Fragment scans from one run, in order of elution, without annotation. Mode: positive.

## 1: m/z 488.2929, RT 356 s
• 86.048=1
• 104.950=2
• 123.001=1
• 128.914=1
• 162.018=1
• 175.003=1
• 184.861=1
• 186.964=2
• 190.095=1
• 279.137=1
• 358.142=1
• 363.156=2
• 407.231=9
• 408.232=1
• 432.229=6
• 433.229=2
• 434.244=1
• 488.294=100

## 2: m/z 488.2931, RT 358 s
• 86.051=3
• 104.949=4
• 128.915=3
• 162.023=3
• 175.004=3
• 186.964=4
• 190.095=4
• 264.105=3
• 323.145=2
• 363.162=3
• 389.303=3
• 403.319=5
• 407.231=12
• 408.239=3
• 432.225=7
• 433.235=3
• 434.235=2
• 488.293=100

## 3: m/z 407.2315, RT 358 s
• 104.948=31
• 160.987=7
• 162.016=7
• 176.040=5
• 185.858=5
• 186.965=8
• 262.845=5
• 323.140=7
• 407.231=100

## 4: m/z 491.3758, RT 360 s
• 104.948=3
• 128.913=2
• 175.005=3
• 184.859=2
• 186.966=3
• 251.027=2
• 307.093=3
• 363.158=3
• 367.319=2
• 381.334=2
• 389.304=2
• 403.324=7
• 404.325=3
• 407.230=7
• 419.225=2
• 488.293=25
• 489.297=14
• 491.377=100

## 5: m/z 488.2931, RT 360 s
• 104.948=10
• 128.912=3
• 162.017=7
• 172.947=3
• 174.999=4
• 184.855=5
• 185.858=3
• 186.967=8
• 241.122=3
• 307.095=3
• 403.316=4
• 404.295=3
• 407.231=8
• 432.231=8
• 433.236=4
• 488.294=100

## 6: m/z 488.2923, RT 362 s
• 104.949=44
• 120.947=12
• 134.963=10
• 162.016=17
• 175.004=15
• 184.862=27
• 186.966=34
• 264.099=13
• 403.322=14
• 434.243=14
• 488.292=100

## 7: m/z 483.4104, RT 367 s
• 83.036=11
• 86.049=83
• 100.068=20
• 118.082=40
• 128.067=22
• 185.124=42
• 186.127=8
• 196.144=11
• 202.153=100
• 203.158=14
• 213.168=11
• 214.157=8
• 231.185=7
• 254.227=10
• 282.224=8
• 297.236=8
• 381.336=29
• 382.338=13

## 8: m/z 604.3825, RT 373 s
• 184.859=1
• 474.238=1
• 519.261=3
• 520.260=3
• 546.299=1
• 547.309=1
• 548.315=6
• 549.318=2
• 550.326=1
• 602.365=16
• 604.382=100

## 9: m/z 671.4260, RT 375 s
• 163.975=7
• 184.861=4
• 237.198=4
• 280.241=4
• 360.203=77
• 361.207=21
• 362.206=3
• 407.233=82
• 408.234=14
• 409.234=3
• 509.456=5
• 519.261=7
• 531.435=3
• 535.469=62
• 604.381=11
• 605.390=4
• 629.424=3
• 671.427=100

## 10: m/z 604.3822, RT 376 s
• 184.859=1
• 472.221=1
• 474.239=1
• 519.257=2
• 520.260=1
• 521.308=1
• 546.302=4
• 547.301=1
• 548.319=8
• 549.320=2
• 602.366=37
• 604.382=100

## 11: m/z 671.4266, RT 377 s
• 97.055=6
• 120.927=5
• 163.977=9
• 225.193=4
• 237.197=5
• 239.217=5
• 266.227=7
• 360.203=53
• 361.203=15
• 376.181=3
• 407.232=61
• 408.237=13
• 509.443=4
• 519.255=5
• 535.470=100
• 602.364=6
• 604.387=7
• 671.425=87

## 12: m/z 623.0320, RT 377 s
• 228.960=5
• 289.926=5
• 331.940=10
• 351.952=5
• 393.959=15
• 413.965=8
• 415.966=11
• 455.979=15
• 457.980=5
• 475.991=18
• 477.984=34
• 478.982=6
• 540.004=86
• 541.003=9
• 558.014=22
• 620.354=4
• 621.361=14
• 623.031=100

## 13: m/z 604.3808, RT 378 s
• 184.858=1
• 226.854=1
• 279.138=1
• 428.237=1
• 472.223=1
• 474.240=1
• 519.256=5
• 519.408=3
• 520.261=3
• 520.411=2
• 521.287=1
• 535.325=1
• 546.301=5
• 547.304=1
• 548.315=9
• 549.317=2
• 602.366=51
• 604.381=100

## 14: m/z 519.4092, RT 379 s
• 86.049=2
• 123.075=1
• 128.069=2
• 175.002=1
• 184.856=2
• 186.966=2
• 242.829=1
• 417.336=7
• 418.340=2
• 431.359=1
• 432.353=2
• 436.187=1
• 446.388=2
• 465.241=1
• 517.278=1
• 517.387=2
• 517.461=1
• 519.410=100

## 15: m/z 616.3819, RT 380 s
• 246.128=1
• 290.122=1
• 486.242=1
• 504.253=1
• 535.322=13
• 536.322=4
• 540.006=1
• 560.317=8
• 561.321=3
• 562.333=2
• 616.381=100

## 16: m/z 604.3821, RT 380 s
• 184.861=6
• 185.862=2
• 279.135=4
• 315.212=5
• 519.259=19
• 519.410=12
• 520.263=9
• 520.414=4
• 521.267=2
• 535.321=21
• 536.326=5
• 546.300=7
• 547.309=3
• 548.316=11
• 549.317=4
• 601.437=3
• 602.365=90
• 604.380=100

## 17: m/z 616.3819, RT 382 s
• 184.857=1
• 246.125=1
• 479.255=1
• 486.241=1
• 504.245=1
• 535.322=12
• 536.326=4
• 540.005=1
• 560.319=7
• 561.326=2
• 562.334=3
• 563.343=1
• 616.382=100

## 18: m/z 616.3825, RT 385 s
• 184.859=1
• 228.962=1
• 246.113=1
• 290.122=1
• 308.865=1
• 477.986=1
• 504.246=1
• 533.429=2
• 534.430=1
• 535.320=11
• 536.327=3
• 537.336=1
• 539.995=2
• 558.012=1
• 560.320=6
• 561.319=2
• 562.328=3
• 616.382=100

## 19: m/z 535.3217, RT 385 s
• 86.049=1
• 123.004=1
• 184.860=1
• 186.962=1
• 282.265=1
• 307.090=1
• 363.159=1
• 405.176=1
• 409.370=1
• 431.352=3
• 432.359=1
• 479.257=8
• 480.259=1
• 497.280=1
• 533.333=1
• 533.425=46
• 535.321=100

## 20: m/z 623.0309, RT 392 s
• 184.860=6
• 287.931=5
• 331.939=8
• 351.943=8
• 355.052=11
• 393.961=15
• 413.968=13
• 415.960=11
• 455.980=14
• 457.976=4
• 475.989=16
• 477.983=34
• 540.002=87
• 541.005=9
• 558.013=28
• 623.033=100

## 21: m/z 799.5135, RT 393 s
• 90.993=2
• 151.037=4
• 194.974=2
• 279.139=10
• 280.142=2
• 360.199=2
• 407.231=28
• 408.233=7
• 488.293=25
• 489.298=6
• 561.488=3
• 663.409=14
• 664.413=7
• 720.457=3
• 730.454=2
• 732.468=3
• 797.533=2
• 799.513=100

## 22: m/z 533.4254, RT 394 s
• 184.859=10
• 185.859=2
• 193.053=2
• 209.053=4
• 209.970=2
• 252.927=2
• 266.874=4
• 282.259=3
• 307.095=5
• 346.779=2
• 363.162=3
• 431.356=5
• 473.392=3
• 497.264=3
• 531.384=4
• 531.437=12
• 533.425=100

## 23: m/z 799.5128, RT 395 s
• 151.036=2
• 219.097=2
• 279.139=7
• 280.143=2
• 298.123=2
• 360.204=2
• 407.231=33
• 408.231=8
• 488.294=26
• 489.295=9
• 561.487=3
• 663.408=13
• 664.413=5
• 730.462=2
• 732.466=9
• 733.467=4
• 797.488=2
• 799.512=100

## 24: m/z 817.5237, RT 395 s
• 285.896=1
• 561.494=1
• 645.407=1
• 651.408=1
• 730.448=1
• 731.457=1
• 732.467=31
• 733.472=15
• 734.475=5
• 736.475=1
• 746.478=1
• 761.464=1
• 763.439=1
• 814.536=2
• 815.475=1
• 817.523=100

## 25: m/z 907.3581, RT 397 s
• 119.046=1
• 124.047=1
• 163.978=1
• 247.143=1
• 407.232=1
• 650.206=1
• 651.406=1
• 708.458=1
• 724.488=1
• 725.497=1
• 730.460=1
• 732.467=1
• 746.474=2
• 747.478=1
• 765.476=1
• 886.376=1
• 887.389=2
• 907.358=100

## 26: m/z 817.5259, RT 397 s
• 279.140=1
• 407.236=1
• 578.356=1
• 645.410=1
• 646.424=1
• 651.404=2
• 652.407=1
• 731.449=1
• 732.467=20
• 733.466=9
• 734.481=2
• 746.472=1
• 761.463=2
• 802.371=1
• 813.521=1
• 814.529=3
• 815.539=1
• 817.525=100

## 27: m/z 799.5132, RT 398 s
• 151.039=6
• 279.134=5
• 360.200=5
• 407.233=43
• 408.236=5
• 488.295=23
• 489.296=7
• 561.481=8
• 651.402=5
• 663.408=13
• 664.411=5
• 720.469=6
• 730.455=7
• 732.469=9
• 733.475=8
• 734.470=7
• 746.480=5
• 799.515=100

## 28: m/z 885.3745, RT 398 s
• 119.045=63
• 377.036=12
• 495.125=10
• 571.151=10
• 649.205=22
• 650.208=13
• 689.246=36
• 732.461=13
• 733.471=13
• 744.456=20
• 746.478=100
• 747.476=46
• 748.482=14
• 767.294=56
• 768.292=40
• 807.324=43
• 808.332=19
• 885.373=96

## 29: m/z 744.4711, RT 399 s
• 185.963=1
• 194.975=6
• 478.226=1
• 549.483=1
• 603.528=1
• 663.409=10
• 664.414=3
• 665.417=1
• 688.403=4
• 689.406=2
• 690.424=1
• 691.418=1
• 741.476=1
• 744.469=100

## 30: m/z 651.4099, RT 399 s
• 184.858=2
• 213.085=1
• 266.874=2
• 279.142=4
• 284.795=2
• 335.202=1
• 337.094=6
• 346.777=3
• 371.205=1
• 509.460=1
• 519.261=2
• 593.325=4
• 594.332=2
• 595.341=6
• 596.345=1
• 648.512=2
• 649.394=60
• 651.410=100

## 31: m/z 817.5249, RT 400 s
• 167.947=2
• 407.230=3
• 652.419=2
• 663.410=4
• 664.412=8
• 665.414=2
• 666.429=2
• 732.463=30
• 733.477=6
• 734.468=7
• 736.483=3
• 746.476=4
• 747.477=2
• 761.457=2
• 813.524=2
• 814.540=4
• 815.514=2
• 817.523=100

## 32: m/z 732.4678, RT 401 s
• 163.975=2
• 167.947=2
• 279.140=2
• 301.193=1
• 355.275=3
• 381.284=1
• 478.224=2
• 600.319=1
• 651.410=2
• 663.408=19
• 664.409=6
• 674.387=5
• 675.388=2
• 676.404=5
• 677.410=2
• 728.996=2
• 730.455=73
• 732.468=100

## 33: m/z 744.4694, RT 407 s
• 86.049=2
• 100.070=3
• 102.083=3
• 167.947=2
• 194.975=26
• 279.134=2
• 547.465=3
• 548.471=2
• 549.482=2
• 663.409=100
• 664.413=39
• 665.416=8
• 666.421=2
• 688.405=4
• 689.409=3
• 741.465=2
• 742.488=2
• 744.471=79

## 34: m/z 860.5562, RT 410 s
• 734.476=1
• 802.478=1
• 804.488=2
• 805.496=1
• 842.404=1
• 858.541=24
• 860.556=100

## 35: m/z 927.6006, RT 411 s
• 151.038=3
• 219.098=5
• 279.138=5
• 298.124=2
• 360.203=2
• 379.184=2
• 407.232=14
• 408.235=3
• 488.294=2
• 535.318=1
• 616.383=12
• 617.388=3
• 663.408=3
• 664.416=1
• 734.470=3
• 760.488=3
• 925.577=1
• 927.600=100

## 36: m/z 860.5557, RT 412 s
• 802.473=1
• 804.491=2
• 805.493=1
• 858.541=25
• 860.556=100

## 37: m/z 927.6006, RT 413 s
• 151.037=3
• 219.101=3
• 279.137=7
• 298.121=3
• 360.199=4
• 407.232=15
• 408.235=4
• 616.383=11
• 617.381=3
• 663.411=5
• 664.405=2
• 734.475=2
• 760.498=7
• 761.497=2
• 860.555=3
• 861.558=3
• 924.337=2
• 927.600=100

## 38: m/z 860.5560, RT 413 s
• 802.474=1
• 804.491=2
• 805.493=1
• 858.541=22
• 860.556=100

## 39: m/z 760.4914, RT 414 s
• 124.897=1
• 167.947=7
• 185.961=4
• 198.946=2
• 299.178=2
• 327.210=3
• 413.197=6
• 441.231=3
• 456.239=1
• 478.225=5
• 479.228=1
• 492.235=1
• 506.259=3
• 717.443=3
• 718.450=1
• 757.485=1
• 758.487=1
• 760.492=100

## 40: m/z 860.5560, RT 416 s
• 285.897=1
• 777.483=1
• 779.495=1
• 780.504=1
• 802.468=1
• 804.493=2
• 805.494=1
• 842.408=1
• 858.540=48
• 860.555=100

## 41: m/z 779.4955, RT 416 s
• 721.417=3
• 722.416=1
• 723.430=3
• 724.434=1
• 777.480=64
• 779.496=100

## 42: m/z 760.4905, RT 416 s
• 167.947=8
• 185.961=6
• 198.947=2
• 299.177=2
• 327.212=4
• 328.221=1
• 413.196=5
• 414.198=1
• 427.212=1
• 441.232=3
• 442.231=1
• 456.251=1
• 478.225=7
• 479.229=1
• 506.255=2
• 507.265=1
• 717.451=3
• 760.490=100

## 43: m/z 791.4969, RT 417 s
• 549.488=1
• 734.476=2
• 735.434=3
• 736.438=1
• 791.497=100

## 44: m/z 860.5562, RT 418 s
• 267.885=1
• 285.898=1
• 734.476=1
• 777.479=2
• 778.484=1
• 779.494=3
• 780.500=2
• 791.499=2
• 792.498=1
• 802.469=1
• 804.490=2
• 805.496=1
• 817.381=1
• 842.404=1
• 843.411=1
• 858.541=34
• 860.556=100

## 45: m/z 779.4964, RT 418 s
• 721.419=3
• 722.417=1
• 723.431=4
• 724.435=1
• 777.481=72
• 779.497=100

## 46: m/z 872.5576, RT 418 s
• 734.475=7
• 735.477=2
• 760.494=1
• 791.496=7
• 792.499=3
• 793.505=1
• 816.493=2
• 817.494=1
• 818.505=1
• 872.557=100

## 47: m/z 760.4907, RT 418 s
• 167.947=7
• 185.961=5
• 198.947=2
• 299.176=2
• 327.211=4
• 413.196=5
• 414.200=1
• 435.184=1
• 441.226=3
• 456.240=1
• 478.225=6
• 479.229=3
• 506.261=3
• 507.258=1
• 717.449=2
• 718.446=1
• 757.484=1
• 760.491=100

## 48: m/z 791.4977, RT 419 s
• 734.475=1
• 735.434=4
• 736.439=1
• 791.497=100

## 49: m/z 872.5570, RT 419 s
• 734.475=5
• 735.478=2
• 791.497=10
• 792.497=4
• 793.505=1
• 816.491=2
• 817.495=1
• 818.504=1
• 872.557=100

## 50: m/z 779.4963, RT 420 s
• 116.102=1
• 649.362=1
• 721.414=2
• 722.418=1
• 723.433=4
• 724.437=1
• 777.482=36
• 779.497=100

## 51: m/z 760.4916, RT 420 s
• 124.898=1
• 167.947=8
• 185.961=6
• 198.948=2
• 299.178=3
• 327.215=5
• 413.196=6
• 414.203=1
• 435.182=2
• 441.231=3
• 463.212=1
• 478.225=7
• 479.228=2
• 506.264=4
• 575.499=1
• 717.449=3
• 757.484=2
• 760.490=100

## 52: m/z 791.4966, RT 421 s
• 734.474=1
• 735.432=4
• 736.435=2
• 791.497=100

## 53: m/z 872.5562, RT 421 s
• 100.068=1
• 102.084=1
• 104.062=1
• 734.475=9
• 735.477=3
• 736.481=1
• 760.488=1
• 791.496=34
• 792.500=16
• 793.507=3
• 794.511=1
• 816.493=2
• 817.491=1
• 818.506=1
• 872.556=100

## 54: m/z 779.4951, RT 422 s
• 181.054=1
• 202.993=1
• 266.879=1
• 721.416=3
• 722.422=1
• 723.429=3
• 724.444=2
• 776.470=1
• 777.482=48
• 777.584=1
• 779.497=100

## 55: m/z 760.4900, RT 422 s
• 167.947=6
• 185.961=5
• 198.947=1
• 299.177=3
• 327.214=3
• 328.212=1
• 413.196=8
• 414.202=1
• 441.229=4
• 456.243=1
• 463.215=1
• 478.225=7
• 479.232=2
• 506.259=4
• 717.444=2
• 718.455=1
• 757.479=2
• 760.490=100

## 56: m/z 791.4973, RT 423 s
• 734.474=1
• 735.432=4
• 736.437=2
• 791.497=100

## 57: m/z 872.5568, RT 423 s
• 100.068=1
• 102.083=2
• 734.476=19
• 735.476=6
• 736.481=1
• 760.491=1
• 791.497=82
• 792.500=36
• 793.503=9
• 794.498=1
• 816.495=2
• 872.557=100

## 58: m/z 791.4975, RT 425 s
• 661.354=1
• 734.477=1
• 735.435=4
• 736.438=2
• 791.498=100

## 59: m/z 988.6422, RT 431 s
• 734.477=1
• 735.476=1
• 760.490=1
• 761.485=1
• 932.580=1
• 933.578=1
• 986.626=21
• 988.642=100

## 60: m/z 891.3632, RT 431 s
• 120.924=2
• 163.976=8
• 415.131=3
• 416.144=1
• 549.484=4
• 571.466=4
• 572.468=2
• 669.449=7
• 670.446=2
• 712.494=16
• 713.487=5
• 734.482=8
• 735.477=5
• 736.477=2
• 887.570=3
• 888.569=3
• 889.554=1
• 891.361=100

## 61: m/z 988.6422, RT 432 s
• 734.474=1
• 735.478=1
• 760.488=1
• 932.579=1
• 986.628=27
• 988.642=100

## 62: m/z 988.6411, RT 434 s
• 329.144=1
• 712.480=1
• 734.481=2
• 735.472=1
• 760.487=2
• 761.503=1
• 762.499=1
• 907.584=2
• 908.570=1
• 932.562=1
• 986.625=39
• 988.643=100

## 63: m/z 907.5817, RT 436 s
• 163.974=1
• 247.141=1
• 734.480=2
• 735.475=2
• 736.481=1
• 760.489=3
• 761.499=2
• 762.499=1
• 765.473=1
• 849.508=1
• 851.518=2
• 905.431=1
• 905.568=30
• 907.583=100

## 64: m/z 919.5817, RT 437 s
• 163.974=2
• 575.498=1
• 597.490=1
• 695.466=1
• 696.466=1
• 734.475=6
• 735.474=3
• 736.476=1
• 738.506=3
• 739.509=1
• 760.487=1
• 762.502=1
• 863.524=2
• 864.524=1
• 919.582=100

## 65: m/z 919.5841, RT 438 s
• 163.977=1
• 597.490=1
• 695.463=1
• 734.477=3
• 735.477=1
• 738.509=3
• 739.509=1
• 760.490=1
• 761.494=1
• 863.521=2
• 864.524=1
• 919.583=100

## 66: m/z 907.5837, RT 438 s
• 124.049=1
• 247.147=1
• 734.477=3
• 735.486=1
• 738.512=1
• 739.513=1
• 760.491=4
• 761.492=2
• 762.500=1
• 765.467=1
• 851.517=2
• 852.530=1
• 905.570=22
• 907.584=100

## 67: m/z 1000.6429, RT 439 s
• 337.091=9
• 338.100=2
• 341.141=1
• 439.234=1
• 685.443=1
• 734.478=4
• 735.485=2
• 736.492=1
• 760.489=3
• 761.490=1
• 762.533=1
• 820.457=1
• 860.430=1
• 919.582=10
• 920.585=3
• 921.587=3
• 944.569=1
• 1000.642=100

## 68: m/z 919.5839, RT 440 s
• 734.476=2
• 735.475=1
• 738.512=1
• 739.510=1
• 863.519=1
• 864.516=1
• 919.584=100

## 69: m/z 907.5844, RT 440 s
• 124.047=2
• 163.979=1
• 247.149=1
• 535.303=1
• 695.475=1
• 734.474=5
• 735.471=2
• 736.482=1
• 738.497=1
• 760.491=5
• 761.496=2
• 765.470=1
• 783.465=1
• 851.519=2
• 852.521=1
• 853.538=1
• 905.569=12
• 907.584=100

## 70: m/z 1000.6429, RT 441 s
• 186.964=1
• 337.090=12
• 338.094=3
• 685.442=4
• 734.468=7
• 735.488=4
• 760.492=8
• 761.504=2
• 765.488=2
• 919.580=40
• 920.586=25
• 921.588=6
• 922.384=1
• 922.592=2
• 944.589=1
• 945.594=1
• 1000.643=100

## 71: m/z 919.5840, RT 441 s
• 734.474=1
• 735.475=1
• 738.510=1
• 863.519=2
• 864.522=1
• 919.584=100

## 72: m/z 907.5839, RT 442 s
• 167.947=2
• 247.143=7
• 248.148=2
• 327.166=2
• 439.277=2
• 576.511=2
• 734.474=11
• 735.478=6
• 736.486=2
• 738.500=3
• 760.491=19
• 761.503=8
• 763.488=2
• 765.469=3
• 851.508=1
• 905.565=13
• 907.582=100

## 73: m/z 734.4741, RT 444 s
• 120.926=20
• 163.976=58
• 167.947=8
• 185.960=6
• 299.179=2
• 301.193=3
• 413.199=11
• 478.220=6
• 480.239=3
• 575.500=37
• 576.508=11
• 597.485=35
• 598.489=8
• 691.428=3
• 695.466=24
• 696.470=5
• 732.462=2
• 734.474=100

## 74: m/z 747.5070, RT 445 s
• 123.003=1
• 137.022=1
• 193.092=1
• 202.993=2
• 279.142=1
• 427.210=1
• 549.481=1
• 587.551=1
• 685.371=1
• 685.444=1
• 686.445=2
• 689.424=1
• 691.445=3
• 692.440=1
• 693.460=1
• 745.489=23
• 745.587=1
• 747.503=100

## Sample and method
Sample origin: Paenibacillus peoriae
Instrument: impact HD
Medium: DSMZ medium 514
Extract: methanol
Setting: growth temperature 30 C
Strain: DSM 8320
Study: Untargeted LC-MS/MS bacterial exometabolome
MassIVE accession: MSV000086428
